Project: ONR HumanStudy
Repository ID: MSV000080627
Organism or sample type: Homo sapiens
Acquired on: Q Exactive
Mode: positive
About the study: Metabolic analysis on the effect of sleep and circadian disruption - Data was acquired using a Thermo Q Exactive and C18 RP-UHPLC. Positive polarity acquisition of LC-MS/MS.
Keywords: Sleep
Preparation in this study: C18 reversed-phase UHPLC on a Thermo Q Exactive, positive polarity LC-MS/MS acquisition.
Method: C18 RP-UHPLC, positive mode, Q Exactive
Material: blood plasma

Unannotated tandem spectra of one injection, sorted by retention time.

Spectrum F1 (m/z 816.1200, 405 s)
186.0778=0.07;185.0770=0.15;184.0735=1.00;146.9818=0.04;124.9998=0.05;86.0964=0.13

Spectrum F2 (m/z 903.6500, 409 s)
835.6767=0.04;653.6167=0.05;652.6031=0.13;185.0797=0.06;184.0735=1.00;146.9818=0.49
125.0012=0.04;97.1021=0.05;87.1006=0.05;86.0965=0.60;83.0864=0.04;71.0864=0.04
57.0706=0.05

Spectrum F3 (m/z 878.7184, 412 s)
185.0771=0.06;184.0734=1.00;146.9819=0.13;124.9999=0.04;86.0964=0.17

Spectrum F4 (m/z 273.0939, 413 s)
273.0938=1.00;219.2362=0.02;182.9143=0.02;150.1047=0.02;118.0885=0.01;87.0449=0.03
70.9491=0.01

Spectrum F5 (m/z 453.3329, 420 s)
453.3340=0.24;188.0429=0.11;187.0366=1.00

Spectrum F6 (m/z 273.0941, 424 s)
273.0939=1.00;180.0171=0.01;60.0321=0.01

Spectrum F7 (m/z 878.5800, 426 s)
185.0772=0.06;184.0734=1.00;146.9818=0.18;124.9998=0.04;86.0964=0.18

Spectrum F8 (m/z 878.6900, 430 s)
185.0771=0.07;184.0734=1.00;146.9818=0.21;125.0000=0.06;86.0964=0.22

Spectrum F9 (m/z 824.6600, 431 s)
185.0766=0.06;184.0734=1.00;146.9819=0.14;124.9997=0.06;86.0964=0.25

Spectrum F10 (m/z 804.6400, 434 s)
804.6320=0.23;185.0791=0.10;184.0734=1.00;146.9818=0.19;86.0964=0.24

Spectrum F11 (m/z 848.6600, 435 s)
186.1152=0.06;185.0794=0.04;184.0734=1.00;146.9818=0.17;86.0964=0.29

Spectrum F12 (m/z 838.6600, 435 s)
185.0770=0.04;184.0734=1.00;146.9818=0.11;86.0964=0.19

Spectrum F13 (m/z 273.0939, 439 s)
273.0940=1.00;150.1025=0.02;106.0875=0.01;65.0476=0.01

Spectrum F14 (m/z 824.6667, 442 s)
185.0768=0.08;184.0734=1.00;146.9818=0.16;124.9999=0.04;86.0965=0.24

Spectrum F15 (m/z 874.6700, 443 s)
624.5798=0.06;184.0734=1.00;146.9818=0.38;95.0862=0.04;86.0964=0.37;71.0863=0.05
57.0707=0.05

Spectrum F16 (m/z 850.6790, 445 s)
185.0768=0.06;184.0733=1.00;146.9817=0.16;86.0964=0.28

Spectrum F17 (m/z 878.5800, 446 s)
185.0770=0.06;184.0734=1.00;146.9819=0.23;124.9997=0.05;86.0964=0.25

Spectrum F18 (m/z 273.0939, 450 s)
273.0937=1.00;254.2495=0.02;150.1034=0.02;87.0447=0.02

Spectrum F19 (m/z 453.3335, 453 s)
453.3331=0.22;188.0422=0.11;187.0365=1.00

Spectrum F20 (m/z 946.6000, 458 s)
705.9739=0.06;264.2699=0.10;251.8462=0.04;234.9233=0.05;184.0748=0.06;146.9819=1.00
87.1002=0.05;86.0965=0.62;71.0734=0.04
